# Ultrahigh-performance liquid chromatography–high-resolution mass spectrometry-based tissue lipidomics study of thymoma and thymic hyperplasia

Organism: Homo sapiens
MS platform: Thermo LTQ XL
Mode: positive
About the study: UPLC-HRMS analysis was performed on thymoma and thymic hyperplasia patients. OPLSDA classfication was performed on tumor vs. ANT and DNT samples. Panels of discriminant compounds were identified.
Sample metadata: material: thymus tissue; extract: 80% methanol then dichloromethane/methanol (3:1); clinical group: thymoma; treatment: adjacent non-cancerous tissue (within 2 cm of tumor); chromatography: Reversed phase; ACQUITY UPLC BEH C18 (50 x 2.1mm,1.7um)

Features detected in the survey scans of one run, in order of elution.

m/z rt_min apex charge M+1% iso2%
343.331 0.83 2.4e4 - - -
371.362 0.83 1.7e4 - - -
572.253 0.83 1.4e4 - - -
634.450 0.83 1.4e4 - - -
462.413 0.83 1.3e4 - - -
1027.576 0.83 1.2e4 - - -
308.294 0.83 1.0e4 - - -
678.477 0.83 1.0e4 - - -
347.305 0.83 8.5e3 - - -
390.296 0.83 8.0e3 - - -
1021.623 0.85 6.6e4 1 61 15
424.304 0.85 4.6e4 1 19 -
308.279 0.85 4.2e4 - - -
570.352 0.85 3.8e4 - - -
524.272 0.85 2.5e4 - - -
542.319 0.85 2.1e4 - - -
590.423 0.85 1.9e4 - - -
1045.620 0.85 1.6e4 1 54 -
390.320 0.85 1.2e4 - - -
548.333 0.85 1.2e4 - - -
125.575 0.85 9.3e3 - - -
396.331 0.85 8.4e3 - - -
342.372 0.87 6.1e4 - - -
997.623 0.87 4.5e4 1 73 -
477.352 0.87 3.2e4 - - -
546.397 0.87 2.1e4 - - -
594.470 0.87 1.9e4 1 51 -
287.222 0.87 1.8e4 - - -
482.323 0.87 1.0e4 - - -
264.253 0.87 9.8e3 - - -
776.569 0.87 8.7e3 - - -
755.253 0.87 4.1e3 - - -
546.353 0.88 7.6e4 1 37 -
432.294 0.88 5.6e4 - - -
350.305 0.88 3.6e4 - - -
858.641 0.88 2.4e4 - - -
566.439 0.88 2.2e4 1 42 -
119.574 0.88 1.2e4 - - -
458.346 0.88 1.2e4 - - -
312.313 0.88 6.8e3 - - -
284.281 0.88 6.0e3 - - -
530.379 0.90 3.0e4 1 48 -
1028.619 0.90 2.5e4 - - -
688.516 0.90 1.8e4 - - -
732.543 0.90 1.6e4 - - -
506.285 0.90 1.5e4 - - -
548.253 0.90 1.4e4 - - -
884.658 0.90 1.4e4 - - -
304.248 0.90 1.2e4 - - -
588.386 0.90 1.1e4 - - -
987.570 0.90 1.1e4 - - -
370.294 0.90 7.6e3 - - -
315.447 0.90 7.2e3 - - -
547.345 0.90 6.0e3 - - -
840.632 0.91 5.5e4 1 55 19
770.591 0.91 4.6e4 1 55 -
600.465 0.91 3.3e4 1 39 -
644.491 0.91 2.9e4 1 35 -
758.552 0.91 2.1e4 1 40 -
794.876 0.91 1.6e4 - - -
524.297 0.91 1.3e4 - - -
480.155 0.91 1.2e4 - - -
548.300 0.91 1.2e4 - - -
543.341 0.91 1.1e4 - - -
1010.532 0.91 9.8e3 - - -
966.049 0.91 9.7e3 - - -
352.304 0.91 9.5e3 - - -
125.831 0.91 8.1e3 - - -
714.531 0.91 7.7e3 - - -
553.325 0.93 7.0e4 1 34 -
556.439 0.93 4.6e4 1 26 -
196.834 0.93 3.6e4 - - -
198.721 0.93 2.3e4 - - -
125.580 0.93 2.2e4 - - -
558.340 0.93 1.9e4 - - -
516.330 0.93 1.7e4 - - -
132.588 0.93 1.6e4 - - -
556.360 0.93 1.5e4 1 38 -
429.356 0.93 1.5e4 - - -
746.559 0.93 1.4e4 - - -
786.586 0.93 1.4e4 - - -
573.386 0.93 1.2e4 - - -
385.349 0.93 9.6e3 - - -
402.383 0.93 7.2e3 - - -
196.915 0.93 7.0e3 - - -
831.619 0.93 6.5e3 - - -
190.827 0.93 6.0e3 - - -
512.414 0.94 7.4e4 1 17 -
820.604 0.94 4.4e4 1 53 -
860.598 0.94 3.9e4 1 62 -
784.568 0.94 3.1e4 1 39 -
796.605 0.94 1.6e4 - - -
702.533 0.94 1.5e4 - - -
820.619 0.94 1.5e4 - - -
400.385 0.94 1.3e4 - - -
198.715 0.94 1.0e4 - - -
654.331 0.94 7.6e3 - - -
999.642 0.94 6.5e3 - - -
413.379 0.94 6.0e3 - - -
353.351 0.96 6.6e4 - - -
1006.634 0.96 6.4e4 1 69 17
312.326 0.96 3.6e4 - - -
614.481 0.96 3.2e4 1 37 -
344.315 0.96 3.1e4 - - -
572.368 0.96 2.9e4 - - -
858.580 0.96 2.4e4 - - -
658.507 0.96 2.3e4 - - -
810.583 0.96 2.3e4 1 55 -
425.409 0.96 1.6e4 - - -
703.631 0.96 1.6e4 - - -
427.424 0.96 1.0e4 - - -
828.594 0.96 9.3e3 - - -
1007.604 0.96 7.9e3 - - -
420.357 0.96 7.4e3 - - -
368.388 0.96 6.9e3 - - -
388.341 0.96 5.5e3 - - -
376.317 0.97 2.4e4 - - -
278.248 0.97 1.9e4 - - -
411.368 0.97 1.4e4 - - -
344.351 0.97 9.5e3 - - -
1009.620 0.97 9.5e3 - - -
705.648 0.97 8.6e3 - - -
490.446 0.97 5.2e3 - - -
374.302 0.99 6.8e4 1 15 -
570.455 0.99 5.5e4 1 18 -
196.837 0.99 2.0e4 - - -
390.276 0.99 1.4e4 - - -
450.317 0.99 1.2e4 - - -
452.393 0.99 8.3e3 - - -
1001.652 0.99 7.0e3 - - -
340.320 0.99 5.6e3 - - -
526.430 1.00 6.2e4 1 19 -
959.606 1.00 2.5e4 1 40 -
548.369 1.00 2.5e4 1 27 -
429.403 1.00 2.2e4 - - -
513.385 1.00 2.1e4 - - -
468.328 1.00 1.8e4 - - -
408.367 1.00 1.7e4 - - -
550.270 1.00 1.1e4 - - -
254.248 1.00 5.5e3 - - -
122.125 1.00 5.0e3 - - -
594.374 1.00 3.9e3 - - -
482.403 1.02 7.0e4 1 24 -
508.434 1.02 5.9e4 1 25 -
364.341 1.02 4.1e4 1 13 -
384.346 1.02 3.3e4 - - -
445.366 1.02 1.4e4 - - -
510.319 1.02 9.9e3 - - -
810.657 1.02 7.6e3 - - -
312.362 1.03 6.8e4 1 13 -
322.274 1.03 4.2e4 1 16 -
350.305 1.03 3.3e4 1 19 -
305.247 1.03 2.1e4 1 20 -
427.355 1.03 1.2e4 - - -
390.312 1.03 1.1e4 - - -
485.358 1.03 1.1e4 - - -
319.284 1.03 1.1e4 - - -
198.717 1.03 7.5e3 - - -
480.335 1.03 7.5e3 - - -
337.273 1.03 6.8e3 - - -
709.677 1.03 5.3e3 - - -
462.296 1.03 4.3e3 - - -
595.472 1.03 3.5e3 - - -
403.352 1.05 4.2e4 - - -
506.322 1.05 4.1e4 1 22 -
216.196 1.05 3.0e4 - - -
401.409 1.05 2.1e4 1 23 -
268.227 1.05 2.1e4 - - -
320.315 1.05 1.9e4 - - -
338.341 1.05 1.0e4 - - -
622.501 1.05 9.0e3 - - -
842.647 1.05 6.9e3 - - -
430.273 1.06 4.5e4 1 21 -
275.258 1.06 2.2e4 - - -
384.310 1.06 2.0e4 1 23 -
200.164 1.06 1.6e4 - - -
650.436 1.06 1.3e4 - - -
310.273 1.06 1.2e4 - - -
520.280 1.06 8.6e3 - - -
716.549 1.06 7.4e3 - - -
406.292 1.06 7.3e3 - - -
510.352 1.06 6.9e3 - - -
466.407 1.06 6.6e3 - - -
760.574 1.06 5.3e3 - - -
434.244 1.06 4.7e3 - - -
266.212 1.06 3.6e3 - - -
284.222 1.08 4.9e4 1 11 -
559.518 1.08 4.4e4 1 25 -
297.290 1.08 3.7e4 1 15 -
238.216 1.08 1.4e4 - - -
489.259 1.08 1.1e4 - - -
216.159 1.08 1.0e4 - - -
422.382 1.08 8.8e3 - - -
548.312 1.08 8.5e3 - - -
629.499 1.08 4.9e3 - - -
416.213 1.08 4.7e3 - - -
118.122 1.08 3.6e3 - - -
249.185 1.08 3.4e3 - - -
482.358 1.10 1.5e4 1 23 -
325.321 1.10 1.2e4 - - -
